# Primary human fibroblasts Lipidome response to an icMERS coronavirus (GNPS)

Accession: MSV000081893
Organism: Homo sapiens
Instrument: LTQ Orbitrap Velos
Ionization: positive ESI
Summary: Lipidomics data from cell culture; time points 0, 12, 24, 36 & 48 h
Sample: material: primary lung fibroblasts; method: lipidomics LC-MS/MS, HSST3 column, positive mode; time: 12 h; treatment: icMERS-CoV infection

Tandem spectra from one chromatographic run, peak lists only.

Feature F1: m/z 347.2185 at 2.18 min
(331.2416, 100.0) | (330.4028, 52.7) | (313.2057, 30.0) | (285.2589, 15.9) | (329.6616, 15.3) | (271.2104, 15.2) | (288.1816, 14.0) | (113.0547, 13.2) | (236.1364, 9.9) | (253.1265, 8.2) | (289.0471, 8.1) | (185.0514, 7.8) | (241.2332, 7.3) | (233.1563, 6.6)

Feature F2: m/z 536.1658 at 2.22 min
(299.0614, 100.0) | (281.0508, 55.2) | (149.0446, 50.8) | (415.0359, 44.9) | (344.9758, 20.1) | (167.0552, 16.3) | (359.0280, 15.6) | (221.0837, 10.3) | (223.0631, 9.9) | (341.0176, 7.4) | (239.0944, 6.9) | (326.9646, 4.0) | (225.0424, 3.7) | (503.1063, 3.1)

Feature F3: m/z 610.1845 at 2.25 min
(355.0692, 100.0) | (285.0092, 28.4) | (221.0838, 24.0) | (299.0613, 22.1) | (239.0943, 16.1) | (149.0446, 16.1) | (281.0508, 11.7) | (415.0358, 10.5) | (400.9840, 10.1) | (418.9944, 7.6) | (167.0552, 5.4) | (344.9757, 4.8) | (266.9984, 2.8) | (225.0426, 2.8)

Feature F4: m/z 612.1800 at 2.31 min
(357.0669, 100.0) | (285.0092, 85.6) | (149.0446, 71.4) | (287.0063, 66.4) | (221.0838, 62.8) | (355.0692, 54.6) | (299.0616, 41.7) | (356.0699, 38.6) | (239.0944, 38.0) | (286.0095, 36.6) | (301.0584, 35.5) | (402.9812, 31.0) | (281.0506, 25.1) | (420.9921, 22.9)

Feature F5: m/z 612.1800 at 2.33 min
(357.1308, 100.0) | (355.1117, 53.4) | (356.1380, 34.7) | (579.1581, 9.9) | (595.3708, 6.6) | (373.1290, 6.1) | (283.0856, 5.0) | (371.1501, 3.9) | (281.0739, 3.4) | (594.6817, 3.3) | (223.1966, 3.2) | (221.1847, 3.2) | (417.1497, 2.6) | (491.1850, 1.9)

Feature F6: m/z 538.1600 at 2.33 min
(301.0584, 100.0) | (299.0613, 84.9) | (417.0340, 78.7) | (149.0447, 76.4) | (283.0478, 55.3) | (281.0508, 47.3) | (300.0620, 38.4) | (346.9736, 25.8) | (361.0254, 21.9) | (151.0414, 21.6) | (167.0553, 21.4) | (282.0510, 21.3) | (221.0841, 12.7) | (416.0359, 12.5)

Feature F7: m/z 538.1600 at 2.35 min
(521.1907, 100.0) | (505.1326, 40.6) | (520.5426, 12.9) | (283.0491, 10.0) | (281.1005, 6.8) | (282.1197, 4.7) | (521.9793, 2.0) | (417.0924, 1.2) | (530.2355, 1.2) | (519.4807, 1.0)

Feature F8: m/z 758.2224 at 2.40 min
(299.0616, 100.0) | (359.0282, 78.0) | (149.0448, 58.0) | (281.0511, 55.4) | (415.0363, 47.9) | (355.0694, 41.5) | (221.0840, 35.9) | (341.0173, 33.3) | (225.0427, 30.7) | (239.0948, 21.9) | (429.0889, 17.2) | (344.9759, 17.1) | (167.0552, 16.2) | (285.0097, 12.9)

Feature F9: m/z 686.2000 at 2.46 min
(361.0252, 100.0) | (359.0279, 91.1) | (149.0446, 80.5) | (360.0286, 59.3) | (225.0424, 58.2) | (285.0091, 52.4) | (221.0837, 51.6) | (341.0169, 45.6) | (343.0160, 38.3) | (357.0677, 34.8) | (239.0948, 27.7) | (299.0608, 27.4) | (342.0161, 26.2) | (167.0550, 25.9)

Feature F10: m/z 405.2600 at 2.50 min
(387.1820, 100.0) | (388.1649, 42.2) | (307.0315, 38.4) | (275.0027, 25.6) | (361.2551, 19.6) | (389.1708, 17.3) | (293.0899, 17.0) | (364.2002, 14.4) | (359.4319, 14.1) | (373.1203, 14.1) | (343.0708, 12.9) | (347.0288, 12.8) | (287.1351, 12.6) | (396.9900, 12.3)

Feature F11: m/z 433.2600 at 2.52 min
(98.9842, 100.0) | (210.9498, 33.1) | (208.9527, 27.4) | (320.9197, 5.0) | (322.9171, 4.9) | (212.9473, 3.8) | (363.0230, 1.9) | (400.3742, 1.7) | (239.9470, 1.2) | (100.8933, 1.1) | (139.8782, 1.1)

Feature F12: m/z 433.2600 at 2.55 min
(320.9213, 100.0) | (322.9385, 77.5) | (415.2410, 47.6) | (416.2896, 20.7) | (318.8742, 15.0) | (210.8705, 9.1) | (321.9995, 7.3) | (209.0366, 7.1) | (334.9548, 6.6) | (289.2836, 5.2) | (424.2779, 5.0) | (324.0692, 4.4) | (397.3239, 4.1) | (401.1213, 4.0)
